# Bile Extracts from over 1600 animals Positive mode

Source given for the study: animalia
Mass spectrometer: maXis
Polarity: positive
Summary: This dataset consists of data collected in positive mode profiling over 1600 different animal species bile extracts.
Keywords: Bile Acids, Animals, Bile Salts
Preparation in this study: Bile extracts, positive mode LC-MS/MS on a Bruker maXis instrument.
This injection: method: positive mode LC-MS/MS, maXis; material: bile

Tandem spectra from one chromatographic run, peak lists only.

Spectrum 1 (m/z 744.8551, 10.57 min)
# m/z	intensidade
134.0169	7
134.9991	18
158.9631	12
167.0029	4
200.9515	100
201.9398	6
202.9958	4
218.9106	5
226.9507	33
268.9304	4
270.9747	24
336.9267	23
404.9149	7
472.9105	4

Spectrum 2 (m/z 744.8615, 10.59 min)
# m/z	intensidade
134.0109	5
135.0006	19
158.9633	9
200.9057	8
200.9505	100
201.9537	5
216.9218	11
226.9513	35
268.9489	5
270.9771	21
294.9382	5
336.9209	15
404.9151	12
430.9128	5

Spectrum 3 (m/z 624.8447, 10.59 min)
# m/z	intensidade
158.9628	30
200.9508	12
216.9247	33
218.9133	6
226.9485	46
270.9805	6
311.2794	8
336.9208	6
413.9685	6
539.9859	11
540.0382	7
558.0325	7
622.0332	100
623.0379	21

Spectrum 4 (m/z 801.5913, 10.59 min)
# m/z	intensidade
158.9645	15
200.9523	7
216.9163	6
226.9498	100
227.9437	8
270.9841	8
294.9325	9
336.9216	6
362.9203	23
392.8846	5
394.8982	5
420.8892	6
430.9065	17
498.9071	9

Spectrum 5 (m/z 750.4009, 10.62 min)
# m/z	intensidade
134.9988	8
158.9660	5
200.9482	8
216.9237	8
226.9520	18
270.9612	4
430.9200	3
695.3503	4
709.3812	100
710.3783	39
711.2729	9
711.3824	49
712.3658	20
713.3757	5

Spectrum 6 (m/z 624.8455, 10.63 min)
# m/z	intensidade
158.9622	32
200.9484	20
216.9202	23
218.9165	10
226.9163	11
226.9514	53
393.9578	8
413.9571	6
475.9989	8
477.9991	7
539.9423	6
539.9996	15
622.0253	100
623.0316	14

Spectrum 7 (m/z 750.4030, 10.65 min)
# m/z	intensidade
135.0037	3
158.9642	5
200.9516	4
226.9501	11
270.9776	5
709.3792	100
710.3041	7
710.3808	43
711.2404	4
711.3762	50
712.3867	16
713.3838	5
750.4124	4

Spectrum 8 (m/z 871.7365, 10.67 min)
# m/z	intensidade
158.9356	8
158.9617	38
200.9502	16
216.9210	8
226.9486	100
270.9451	11
270.9723	17
294.9354	20
321.2360	7
362.9277	14
394.8930	9
430.9130	15
869.7191	27
871.7347	39

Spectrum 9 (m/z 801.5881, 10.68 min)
# m/z	intensidade
158.9624	28
200.9548	21
216.9191	8
226.8168	9
226.9487	100
243.9434	13
270.9833	13
294.9407	18
362.9265	46
430.9212	31
498.8589	12
498.9026	8
528.8698	9
596.8514	8

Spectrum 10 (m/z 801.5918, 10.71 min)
# m/z	intensidade
158.9623	35
200.9555	10
226.9497	100
270.9756	13
294.9306	27
362.9267	30
394.8974	8
396.9063	7
430.9085	12
447.9045	8
460.8698	6
462.8502	6
498.8946	18
530.9983	7

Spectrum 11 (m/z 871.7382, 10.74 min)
# m/z	intensidade
135.0031	9
158.9611	22
200.9480	12
226.9494	100
270.9763	11
294.9410	17
319.2045	7
321.2334	12
336.9229	12
362.9219	21
430.9143	17
615.4712	11
869.7033	26
871.7290	43

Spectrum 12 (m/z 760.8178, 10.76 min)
# m/z	intensidade
135.0030	6
158.9610	12
200.9495	16
216.9239	47
218.8993	6
218.9230	24
226.9517	100
270.9724	6
336.9247	13
352.8976	17
354.8942	6
362.9225	8
420.8911	10
430.9139	7

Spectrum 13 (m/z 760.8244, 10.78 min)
# m/z	intensidade
135.0003	7
158.9560	22
200.9541	30
216.9220	50
218.9111	9
226.9516	100
270.9872	9
285.9265	7
294.9209	9
352.8967	8
362.9005	9
362.9277	16
420.8896	7
430.9172	12

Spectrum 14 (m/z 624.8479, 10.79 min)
# m/z	intensidade
158.9642	32
200.9566	7
216.9253	23
218.9230	8
226.9504	49
311.3080	6
393.9777	6
476.0023	6
477.9395	8
540.0018	11
558.0120	7
621.9131	6
622.0357	100
623.0329	24

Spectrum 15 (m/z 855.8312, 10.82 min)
# m/z	intensidade
135.0032	10
158.9638	36
200.9491	22
226.9471	100
243.9408	20
270.9765	13
294.9409	14
310.9201	11
311.9258	9
336.9247	9
362.9304	18
379.9171	19
430.9057	12
515.9931	9

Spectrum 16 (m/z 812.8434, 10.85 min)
# m/z	intensidade
135.0017	30
158.9633	12
200.9497	100
201.9586	6
226.9541	36
265.9659	8
270.9312	7
270.9725	35
336.9223	26
362.9115	8
406.9533	10
430.9070	8
447.9037	8
540.9011	7

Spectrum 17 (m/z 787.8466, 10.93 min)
# m/z	intensidade
135.0018	11
158.9673	16
200.9548	7
226.9505	100
243.9391	14
244.9743	16
270.9741	7
310.9210	7
311.0044	7
311.9294	9
336.9183	11
378.9027	9
379.9092	8
740.5258	7

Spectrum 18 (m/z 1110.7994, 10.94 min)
# m/z	intensidade
158.9561	19
226.9483	97
294.9364	33
362.9269	75
430.9121	100
498.8083	9
498.9033	54
566.8804	36
626.7002	8
634.8114	13
634.8823	19
702.8526	9
770.8336	9
906.8367	10

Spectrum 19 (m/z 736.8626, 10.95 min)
# m/z	intensidade
135.0032	6
158.9621	28
184.0751	7
200.9511	5
226.9073	9
226.9505	100
243.9271	5
270.9771	5
294.9403	8
362.9226	32
430.8672	5
430.9146	16
498.8978	5
691.5142	6

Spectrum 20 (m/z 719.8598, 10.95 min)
# m/z	intensidade
156.9799	6
158.9615	22
174.9521	7
175.0314	8
200.9523	18
226.9491	100
227.9625	7
242.9387	12
243.0266	7
243.9420	20
244.9757	7
310.9351	6
311.9258	7
312.0405	7

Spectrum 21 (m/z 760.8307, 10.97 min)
# m/z	intensidade
158.9613	26
200.9493	23
216.9214	39
217.9415	10
226.9513	100
270.9737	13
294.9327	9
336.9250	12
352.9020	9
362.8680	9
362.9163	8
420.8866	10
430.9212	10
472.9039	9

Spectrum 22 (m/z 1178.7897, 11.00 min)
# m/z	intensidade
134.9986	10
200.9530	11
226.9504	100
270.9794	10
362.9167	42
430.8087	10
430.9128	97
431.9221	12
498.9025	59
566.9039	36
634.8680	39
702.8669	20
770.8484	12
772.8813	8

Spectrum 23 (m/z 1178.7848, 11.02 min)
# m/z	intensidade
158.9577	8
226.9515	100
294.9434	26
362.9257	46
430.9143	71
498.8930	30
499.9142	10
566.8834	39
634.8492	16
634.8816	32
702.8651	28
770.8409	19
770.9046	10
906.8401	13

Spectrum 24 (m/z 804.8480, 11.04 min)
# m/z	intensidade
158.9598	6
200.9556	9
216.9170	5
226.9516	100
227.9578	6
270.9730	6
294.9339	5
362.9254	26
394.8756	5
404.9275	5
430.9170	26
437.1881	6
464.9133	6
498.8996	7

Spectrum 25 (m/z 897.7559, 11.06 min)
# m/z	intensidade
134.9988	12
158.9585	14
216.9228	23
226.9483	100
319.2204	18
321.2406	15
352.8940	18
362.9298	28
404.9073	11
420.8867	14
488.8731	17
599.4913	12
895.7388	53
897.7531	48

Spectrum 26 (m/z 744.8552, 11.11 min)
# m/z	intensidade
135.0014	24
158.9607	22
176.0658	4
200.9500	100
202.9867	7
226.9512	46
265.9664	7
270.9805	33
271.9819	7
294.9341	9
336.9246	30
338.9485	6
404.9127	12
474.9315	6

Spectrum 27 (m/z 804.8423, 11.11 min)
# m/z	intensidade
158.9503	8
200.9442	6
216.9163	6
226.9498	100
228.9573	6
270.9785	10
294.9183	8
294.9442	12
336.9184	5
362.9287	33
430.9123	25
464.9728	6
498.8939	9
634.8792	5

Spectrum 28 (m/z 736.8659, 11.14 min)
# m/z	intensidade
158.9424	6
158.9645	22
184.0734	7
226.9486	100
227.9495	4
228.9515	4
270.9531	7
294.9376	6
321.1832	4
362.9262	21
430.8859	10
462.8986	4
566.9022	5
733.5746	7

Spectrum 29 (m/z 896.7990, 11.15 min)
# m/z	intensidade
134.9972	9
216.9220	28
226.9511	100
270.9746	25
294.9322	11
336.9286	19
352.8940	15
354.8985	11
362.9287	25
420.8543	9
420.8827	12
430.9172	16
488.8964	9
613.4595	10

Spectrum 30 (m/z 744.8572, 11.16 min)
# m/z	intensidade
132.9882	9
134.9842	8
135.0042	35
158.9608	8
200.9505	100
202.9657	5
226.8969	5
226.9464	43
243.9495	5
270.9773	42
336.9285	27
362.9273	8
404.9192	14
472.8914	9

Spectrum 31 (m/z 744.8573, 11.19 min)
# m/z	intensidade
134.9971	22
158.9651	13
200.9510	100
216.9369	5
226.9503	55
244.9770	6
268.9359	9
269.9971	5
270.9745	81
301.1405	11
336.9241	23
404.9157	7
472.9052	10
474.9543	6

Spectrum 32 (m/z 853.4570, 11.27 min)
# m/z	intensidade
158.9649	34
176.0660	10
200.9451	16
226.9507	100
243.9377	21
270.9770	16
294.9327	9
306.8967	11
312.0355	13
362.9324	20
430.9105	15
447.8929	10
474.9289	8
853.4531	72

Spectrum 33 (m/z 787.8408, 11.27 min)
# m/z	intensidade
158.9607	12
176.0641	10
184.0705	6
200.9565	15
226.8897	8
226.9514	100
227.9456	7
243.9425	15
244.9691	7
311.9257	5
312.0449	7
362.9283	9
378.9017	5
430.9125	9

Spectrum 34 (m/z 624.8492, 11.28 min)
# m/z	intensidade
134.9848	9
158.9644	16
200.9486	18
216.9265	9
218.9221	10
226.9511	43
270.9784	8
294.9395	6
393.9669	7
539.9987	23
558.0222	14
621.9789	36
622.0273	100
623.0328	25

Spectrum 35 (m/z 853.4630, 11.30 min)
# m/z	intensidade
158.9632	23
200.9570	12
216.9236	7
225.0434	8
226.9498	100
243.9409	29
270.9777	10
306.8925	7
311.9260	11
313.0437	7
362.9151	16
430.9237	16
850.6843	9
853.4683	89

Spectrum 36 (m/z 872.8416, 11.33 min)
# m/z	intensidade
158.9664	15
200.9527	8
226.9504	100
270.9682	7
326.9471	8
362.8738	8
362.9264	23
430.8985	22
430.9170	27
498.9008	20
702.8657	7
869.6620	11
869.7166	14
870.7231	7

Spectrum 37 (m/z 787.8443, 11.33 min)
# m/z	intensidade
135.0030	22
158.9653	17
175.0374	9
176.0596	15
200.9533	16
226.9514	100
242.9354	10
243.9280	14
294.9440	9
336.9339	12
362.8972	7
362.9335	21
379.9240	7
447.8823	7

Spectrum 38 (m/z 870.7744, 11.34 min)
# m/z	intensidade
135.0033	6
158.9636	21
200.9563	8
226.9516	100
227.9545	9
294.9167	7
319.1960	6
336.9287	5
362.9274	26
404.9064	5
430.9199	14
566.8734	5
596.9962	5
613.4792	5

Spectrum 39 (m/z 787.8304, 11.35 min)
# m/z	intensidade
135.0025	8
158.9647	22
200.9576	16
226.9492	100
242.9382	8
243.9071	8
243.9380	27
244.9444	6
270.9781	11
294.9342	7
311.9300	8
312.0419	18
362.9253	12
380.9398	6

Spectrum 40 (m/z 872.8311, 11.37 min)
# m/z	intensidade
158.9622	22
200.9539	8
226.8934	6
226.9485	100
227.9487	7
270.9763	9
294.9404	7
319.2236	7
362.9193	25
430.9152	19
465.2136	9
498.8955	6
869.7227	12
870.7152	9

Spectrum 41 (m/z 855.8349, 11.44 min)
# m/z	intensidade
158.9626	43
159.9771	9
226.9500	100
243.9404	24
270.9721	10
312.0366	11
362.9280	35
379.9172	10
380.9490	10
430.9123	28
447.9019	15
853.3498	18
853.4122	27
853.4677	43

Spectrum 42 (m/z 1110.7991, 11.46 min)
# m/z	intensidade
158.9636	16
226.9488	100
270.9790	16
294.9377	10
362.9265	66
430.9116	92
498.8968	39
499.9156	10
566.8901	34
634.8251	11
634.8704	26
702.8322	11
702.8768	23
770.8210	9

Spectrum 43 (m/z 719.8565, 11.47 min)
# m/z	intensidade
158.9647	25
159.9618	6
177.0713	5
200.9453	10
226.9508	100
243.9411	12
244.9529	5
244.9775	8
269.9906	5
294.9438	7
312.0391	5
315.0066	5
315.1893	5
362.9182	7

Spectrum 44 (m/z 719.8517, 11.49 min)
# m/z	intensidade
107.9669	11
135.0018	16
158.9608	20
176.0626	13
200.9447	7
226.9496	100
243.9367	27
244.9751	13
255.9767	8
294.9314	7
311.9864	7
312.0352	11
379.9084	7
430.8679	8

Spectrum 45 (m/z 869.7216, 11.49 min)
# m/z	intensidade
158.9181	6
158.9618	11
226.9491	100
227.9515	7
256.9662	5
270.9623	7
294.9497	6
319.2222	7
362.9242	13
430.9132	16
447.8804	5
528.8352	6
613.4769	5
770.8694	6

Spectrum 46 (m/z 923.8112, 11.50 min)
# m/z	intensidade
176.0377	8
226.9491	100
243.9363	14
294.9329	11
311.9269	6
312.0418	10
362.9159	15
379.9109	16
430.9139	25
447.9049	12
465.2188	9
498.8936	8
566.8832	6
583.8987	6

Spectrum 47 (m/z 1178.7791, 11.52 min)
# m/z	intensidade
158.9624	10
226.9496	55
270.9742	7
294.9356	15
362.9248	30
430.8640	14
430.9131	100
431.9216	11
498.9045	46
566.8804	33
634.8828	33
702.8564	25
770.8229	13
838.8429	12

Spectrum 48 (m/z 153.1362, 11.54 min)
# m/z	intensidade
96.0815	13
97.9942	5
98.0835	6
111.0849	10
125.0973	14
153.1359	100

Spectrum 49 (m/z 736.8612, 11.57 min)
# m/z	intensidade
158.9578	11
184.0771	8
226.9497	100
227.9395	8
227.9580	7
270.9781	5
294.9386	15
315.0075	7
362.9168	23
430.9221	21
498.8907	7
634.8502	7
670.6000	15
671.6080	9

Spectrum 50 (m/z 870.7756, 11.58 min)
# m/z	intensidade
158.9615	11
200.9536	8
226.9072	8
226.9479	100
256.9709	6
270.9794	5
319.2180	6
362.9268	24
380.9485	5
430.8438	7
430.9083	15
460.8622	6
498.8879	6
585.4648	5

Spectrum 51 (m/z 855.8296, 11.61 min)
# m/z	intensidade
158.9631	13
200.9533	15
226.9503	100
243.9422	17
270.9532	11
311.9353	8
312.0426	6
362.8970	6
362.9316	22
430.9046	10
447.8984	11
566.8917	9
853.4038	11
853.4684	20

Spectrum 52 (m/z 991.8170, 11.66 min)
# m/z	intensidade
135.0049	9
226.9507	100
243.9395	8
270.9845	8
314.9980	6
336.9243	7
362.9231	27
379.9148	10
430.8800	8
430.9244	11
447.8990	13
498.8816	13
515.8839	9
582.8792	6

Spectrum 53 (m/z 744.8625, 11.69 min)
# m/z	intensidade
135.0050	30
200.9517	100
202.9887	11
226.9528	86
269.9985	8
270.9813	82
271.9754	8
294.9325	19
312.0440	8
336.8762	15
336.9290	36
404.9186	23
406.9541	23
474.9225	10

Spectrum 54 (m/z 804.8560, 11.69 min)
# m/z	intensidade
158.9654	10
161.0022	4
226.8857	6
226.9536	100
294.9386	15
356.0354	4
362.9297	27
404.8929	5
430.9152	21
464.8071	4
470.9505	4
498.9120	6
566.9039	7
600.9016	4

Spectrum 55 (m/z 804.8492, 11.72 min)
# m/z	intensidade
158.9607	19
226.9524	100
227.9547	5
268.9288	6
270.9724	7
294.9423	7
298.0244	5
362.9317	35
404.9234	6
430.9160	28
498.8992	9
566.7924	6
566.8740	7
801.5892	6

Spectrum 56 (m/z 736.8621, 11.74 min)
# m/z	intensidade
158.9619	12
184.0631	3
200.9426	7
226.9515	100
243.9407	8
270.9748	6
294.9357	15
311.9338	4
362.8746	4
362.9264	23
406.9593	4
430.9089	12
505.2440	4

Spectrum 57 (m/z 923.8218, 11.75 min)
# m/z	intensidade
134.9986	8
158.9623	13
176.0623	7
226.9500	100
243.9396	12
294.9370	15
362.9249	18
379.9172	7
380.9562	9
430.9034	19
447.8949	12
472.8958	7
498.9070	9
515.8987	7

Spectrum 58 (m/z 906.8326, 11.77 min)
# m/z	intensidade
158.9631	11
226.9511	100
227.9533	6
294.9346	13
362.9277	43
363.9272	4
430.8499	3
430.9113	34
498.8960	7
566.8807	5

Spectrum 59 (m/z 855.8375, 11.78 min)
# m/z	intensidade
135.0013	8
158.9625	20
200.9514	7
226.9512	100
227.9556	5
243.9405	8
294.9345	8
312.0228	7
312.0456	8
362.9249	18
379.9137	7
430.9173	11
447.9147	6
853.4730	13

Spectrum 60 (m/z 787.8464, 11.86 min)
# m/z	intensidade
134.9918	10
158.9583	26
200.9517	12
226.9493	100
227.9474	10
243.9368	17
270.9605	8
311.0118	6
311.9357	7
312.0268	10
362.8894	9
362.9305	17
379.9123	9
430.9042	9

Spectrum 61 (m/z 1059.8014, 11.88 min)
# m/z	intensidade
158.9580	10
226.9504	100
270.9710	15
294.9419	16
312.0399	10
362.9275	19
430.9065	30
431.9123	10
447.9041	13
498.9025	18
515.8814	13
566.8865	13
583.8653	9
719.8555	11

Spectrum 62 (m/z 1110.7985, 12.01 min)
# m/z	intensidade
158.9682	14
226.9494	72
270.9752	6
294.9379	17
362.8852	13
362.9241	62
430.9138	100
437.1892	7
498.8797	22
498.9120	29
566.8868	38
634.8796	23
702.8663	21
770.8525	7

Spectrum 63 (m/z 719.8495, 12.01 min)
# m/z	intensidade
135.0034	12
158.9600	19
175.9599	10
176.0510	10
200.9530	9
226.9521	100
243.9406	18
244.9726	7
294.9152	6
312.0408	12
312.9810	7
362.9312	11
379.9013	7
430.9077	9

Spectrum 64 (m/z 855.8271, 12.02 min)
# m/z	intensidade
158.9617	29
226.9504	100
227.9450	9
243.9437	16
244.9811	9
270.9569	8
294.9355	9
315.0063	10
362.9246	18
379.9172	12
430.8936	8
430.9258	6
447.9048	23
512.9028	6

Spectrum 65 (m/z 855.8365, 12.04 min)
# m/z	intensidade
134.0141	7
158.9618	25
200.9499	8
216.9239	7
226.9495	100
243.9352	13
294.9329	8
298.0300	6
311.9329	9
336.9310	6
362.9258	25
379.9214	8
430.9068	9
516.9285	8

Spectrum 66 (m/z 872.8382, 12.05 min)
# m/z	intensidade
158.9632	23
200.9558	6
216.9177	4
226.9513	100
227.9488	9
243.9451	6
270.9723	7
294.9435	9
336.9216	6
353.9641	5
362.9264	21
430.9066	20
838.8336	7
869.7155	6

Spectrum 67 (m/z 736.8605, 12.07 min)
# m/z	intensidade
135.0025	5
158.9612	18
184.0736	10
226.9505	100
227.9510	4
228.9551	5
270.9773	3
279.0725	4
294.9427	13
326.9474	4
362.9198	20
430.9176	28
447.8848	4
498.9016	7

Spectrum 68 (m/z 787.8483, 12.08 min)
# m/z	intensidade
135.0007	7
158.9620	29
200.9451	10
226.9495	100
243.9362	25
244.9802	14
294.9402	9
310.9244	11
311.9312	17
312.0255	8
362.9287	14
379.9232	9
430.9139	10
447.9038	11

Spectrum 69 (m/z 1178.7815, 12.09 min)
# m/z	intensidade
158.9653	18
226.9495	100
294.9430	9
362.8648	14
362.9296	46
430.9133	60
498.8967	37
566.8695	24
566.8928	29
567.9050	8
634.8626	20
702.8052	8
702.8672	17
838.8361	8

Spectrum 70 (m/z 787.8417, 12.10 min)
# m/z	intensidade
158.9614	20
200.9530	16
216.9165	11
226.9019	7
226.9507	100
243.9400	21
244.9812	6
294.9286	6
311.9133	6
336.9164	10
362.8934	6
362.9273	17
379.9164	8
404.9199	6

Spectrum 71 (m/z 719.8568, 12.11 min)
# m/z	intensidade
107.9509	4
107.9656	7
158.9610	21
172.9721	5
174.9481	5
200.9528	10
226.9028	7
226.9512	100
227.9551	5
243.9415	33
244.9830	5
336.9119	8
362.9198	9
378.9032	5

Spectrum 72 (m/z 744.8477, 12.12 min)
# m/z	intensidade
158.9612	18
200.9506	100
226.9497	44
269.9387	6
270.9720	44
294.9282	9
336.9259	64
337.9252	6
362.9233	11
404.9115	21
437.1985	7
472.8979	16
540.8657	10
540.9081	10

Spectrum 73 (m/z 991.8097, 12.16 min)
# m/z	intensidade
158.9615	38
200.9458	22
216.9233	19
226.9509	100
243.9407	22
294.9373	24
310.9338	24
362.9302	22
378.9111	29
379.9229	20
430.9071	19
447.8858	18
515.8892	14
583.8796	14

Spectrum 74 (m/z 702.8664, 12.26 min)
# m/z	intensidade
158.9638	23
226.9499	100
294.9362	3
362.9257	11
430.9136	6

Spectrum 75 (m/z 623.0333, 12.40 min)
# m/z	intensidade
287.9465	7
331.9555	11
351.9572	7
373.9548	8
393.9708	20
413.9789	18
415.9680	12
455.9807	20
475.9884	27
477.9879	42
540.0039	73
541.0110	14
558.0150	33
623.0283	100

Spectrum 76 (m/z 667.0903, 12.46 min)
# m/z	intensidade
143.9506	4
226.8938	10
282.9009	4
332.8773	4
333.9441	5
477.9978	11
539.9969	6
541.0015	4
621.9105	7
622.0291	100
622.6683	4
622.9686	7
623.0226	21
624.0394	10

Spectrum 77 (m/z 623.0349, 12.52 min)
# m/z	intensidade
269.9344	7
331.9511	9
351.9619	10
393.9683	22
413.9742	11
415.9712	19
455.9849	18
457.9786	6
475.9966	22
477.9902	38
540.0064	100
541.0162	13
558.0146	25
623.0306	81

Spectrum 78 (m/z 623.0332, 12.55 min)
# m/z	intensidade
289.9441	6
331.9495	14
351.9596	7
393.9682	21
413.9759	17
415.9721	19
455.9889	23
457.9799	11
475.9930	31
477.9873	39
540.0067	100
541.0026	12
558.0179	35
623.0336	87

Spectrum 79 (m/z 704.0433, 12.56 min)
# m/z	intensidade
184.0671	13
266.9091	4
423.3145	4
444.8295	3
458.9623	4
622.0102	4
643.8780	6
644.0093	100
644.9870	8
645.0172	11
645.9952	5

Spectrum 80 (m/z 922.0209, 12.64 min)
# m/z	intensidade
168.9412	5
226.9318	6
301.1396	19
303.1284	6
922.0210	100

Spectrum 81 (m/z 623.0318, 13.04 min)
# m/z	intensidade
289.9423	8
331.9565	11
351.9566	11
393.9720	24
413.9743	14
415.9725	15
455.9885	21
457.9827	8
475.9939	24
477.9898	37
540.0064	100
541.0079	13
558.0146	34
623.0311	95

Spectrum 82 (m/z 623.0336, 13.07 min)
# m/z	intensidade
290.9258	7
331.9537	16
351.9568	10
393.9705	23
413.9759	14
415.9678	13
455.9857	25
457.9842	7
475.9940	23
477.9907	42
540.0060	100
541.0099	12
558.0172	32
623.0328	90

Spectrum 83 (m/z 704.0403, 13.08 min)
# m/z	intensidade
168.9485	5
281.8603	5
602.0189	7
643.9094	14
644.0127	100
645.0218	17

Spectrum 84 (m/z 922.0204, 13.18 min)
# m/z	intensidade
281.1393	5
301.1396	13
789.9858	8
922.0117	100

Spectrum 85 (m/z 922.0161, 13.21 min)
# m/z	intensidade
301.1355	10
474.7446	4
623.0399	4
643.9922	5
678.0056	4
922.0167	100

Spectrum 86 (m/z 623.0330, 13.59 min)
# m/z	intensidade
289.9398	10
331.9509	12
351.9588	10
393.9715	29
413.9768	17
415.9696	17
455.9825	19
457.9868	9
475.9936	24
477.9884	41
540.0065	100
541.0098	12
558.0157	36
623.0318	98

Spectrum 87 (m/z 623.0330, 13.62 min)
# m/z	intensidade
289.9412	7
331.9524	12
351.9590	8
393.9686	25
413.9803	14
415.9745	12
455.9855	19
457.9833	8
475.9939	21
477.9891	38
540.0071	100
541.0093	12
558.0134	33
623.0294	84

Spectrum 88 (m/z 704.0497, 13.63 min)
# m/z	intensidade
363.2390	5
602.0193	6
643.8745	10
644.0113	100
645.0123	20

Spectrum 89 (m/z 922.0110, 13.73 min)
# m/z	intensidade
365.7739	4
554.8433	4
677.9718	4
790.0013	5
922.0095	100
